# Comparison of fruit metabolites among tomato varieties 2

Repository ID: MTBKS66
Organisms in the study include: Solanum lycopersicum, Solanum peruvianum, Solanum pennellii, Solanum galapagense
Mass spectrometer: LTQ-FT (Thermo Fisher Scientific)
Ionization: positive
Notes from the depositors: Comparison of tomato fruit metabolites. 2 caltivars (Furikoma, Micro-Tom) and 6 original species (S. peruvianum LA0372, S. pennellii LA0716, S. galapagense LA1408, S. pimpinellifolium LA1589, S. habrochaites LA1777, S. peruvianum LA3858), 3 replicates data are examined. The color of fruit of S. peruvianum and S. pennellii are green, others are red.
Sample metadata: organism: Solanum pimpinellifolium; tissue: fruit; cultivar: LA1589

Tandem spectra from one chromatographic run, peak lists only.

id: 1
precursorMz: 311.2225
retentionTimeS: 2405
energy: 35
mz: [204.0545, 205.0161, 206.0474, 210.0830, 211.1043, 245.2582, 246.0724, 247.0400, 248.0724, 268.9933, 269.9774, 283.0904, 283.9987, 293.1935]
intensity: [23.1, 7.7, 10.7, 9.5, 7.3, 15.9, 81.3, 34.8, 46.1, 15.4, 31.7, 53.0, 100.0, 30.7]

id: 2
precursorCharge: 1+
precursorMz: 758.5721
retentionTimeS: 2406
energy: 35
mz: [318.9255, 443.1823, 464.4872, 478.2272, 496.2936, 502.4661, 503.6501, 575.6417, 644.0637, 660.6038, 723.5697, 740.7739]
intensity: [4.7, 10.9, 6.6, 37.9, 100.0, 73.4, 9.7, 26.5, 26.0, 13.4, 17.0, 6.0]

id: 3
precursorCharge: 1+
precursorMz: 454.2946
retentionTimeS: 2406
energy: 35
mz: [282.2834, 313.3297, 393.1905, 436.0815]
intensity: [2.5, 79.6, 6.5, 100.0]

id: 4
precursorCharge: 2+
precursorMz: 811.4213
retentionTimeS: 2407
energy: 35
mz: [666.4531, 680.2854, 681.0808, 723.0737, 728.6591, 736.9548, 788.5090, 793.7455, 1066.5264, 1067.4778, 1164.5115, 1165.5029, 1166.5004, 1222.5125]
intensity: [8.9, 35.1, 10.0, 11.1, 3.1, 100.0, 16.3, 6.0, 5.1, 2.5, 4.7, 16.2, 2.9, 7.5]

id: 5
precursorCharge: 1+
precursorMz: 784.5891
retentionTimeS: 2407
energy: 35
mz: [351.2917, 472.9194, 500.4346, 502.3504, 504.3434, 520.3412, 528.2638, 553.3641, 601.5063, 622.0140, 643.5535, 739.8793, 753.6259, 766.2718]
intensity: [15.1, 17.4, 17.5, 41.2, 41.3, 27.4, 23.1, 19.5, 16.9, 19.5, 100.0, 14.0, 17.0, 30.3]

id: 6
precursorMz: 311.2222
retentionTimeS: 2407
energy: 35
mz: [177.1011, 204.0534, 206.0102, 210.0716, 211.0819, 245.1375, 246.0695, 247.0929, 248.0423, 268.9346, 269.9329, 282.9984, 284.0616, 293.2368]
intensity: [9.0, 24.4, 11.9, 10.9, 8.4, 17.6, 60.7, 33.4, 36.1, 11.8, 30.3, 38.6, 100.0, 10.7]

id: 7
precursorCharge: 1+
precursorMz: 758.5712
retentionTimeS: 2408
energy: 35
mz: [436.9730, 478.3380, 496.3165, 502.3174, 520.2403, 530.6281, 543.4507, 575.7483, 617.5950, 713.3499, 740.1411]
intensity: [15.2, 58.4, 93.4, 100.0, 28.0, 14.7, 27.6, 21.9, 23.7, 31.1, 23.1]

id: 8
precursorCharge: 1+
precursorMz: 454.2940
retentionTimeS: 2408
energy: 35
mz: [313.3880, 393.1640, 436.1238]
intensity: [81.2, 5.6, 100.0]

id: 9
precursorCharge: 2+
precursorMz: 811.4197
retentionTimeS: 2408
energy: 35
mz: [666.0801, 680.2024, 680.9157, 722.7419, 728.0821, 736.7147, 737.4362, 788.6525, 793.6327, 1066.5022, 1164.4868, 1165.4556, 1166.4984, 1222.5060]
intensity: [9.8, 53.9, 13.2, 13.8, 6.2, 100.0, 45.8, 24.9, 11.7, 7.3, 10.2, 23.7, 4.7, 8.4]

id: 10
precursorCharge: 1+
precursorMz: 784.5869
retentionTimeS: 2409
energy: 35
mz: [445.4576, 462.9066, 502.2288, 504.5394, 522.3522, 529.4585, 588.1011, 625.6672, 643.4824, 663.6630, 741.3503, 752.8549, 758.2325, 766.3463]
intensity: [20.3, 21.6, 20.5, 39.2, 39.4, 16.6, 30.5, 28.9, 77.8, 19.0, 39.7, 32.6, 25.4, 100.0]

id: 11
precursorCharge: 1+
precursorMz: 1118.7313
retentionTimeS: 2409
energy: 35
mz: [610.4504, 655.2996, 720.6765, 795.2501, 938.1376, 940.6855, 956.7698, 1075.7957, 1100.3867]
intensity: [100.0, 15.8, 16.0, 43.0, 39.5, 28.7, 41.7, 21.1, 82.4]

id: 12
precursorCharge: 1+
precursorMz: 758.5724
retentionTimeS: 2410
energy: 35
mz: [379.7032, 478.2770, 486.3718, 496.2823, 502.1091, 502.8760, 547.6301, 573.1879, 575.4507, 621.5208, 726.2823, 740.5377]
intensity: [10.1, 33.6, 2.9, 100.0, 97.2, 5.6, 10.8, 2.0, 2.9, 12.8, 6.4, 4.4]
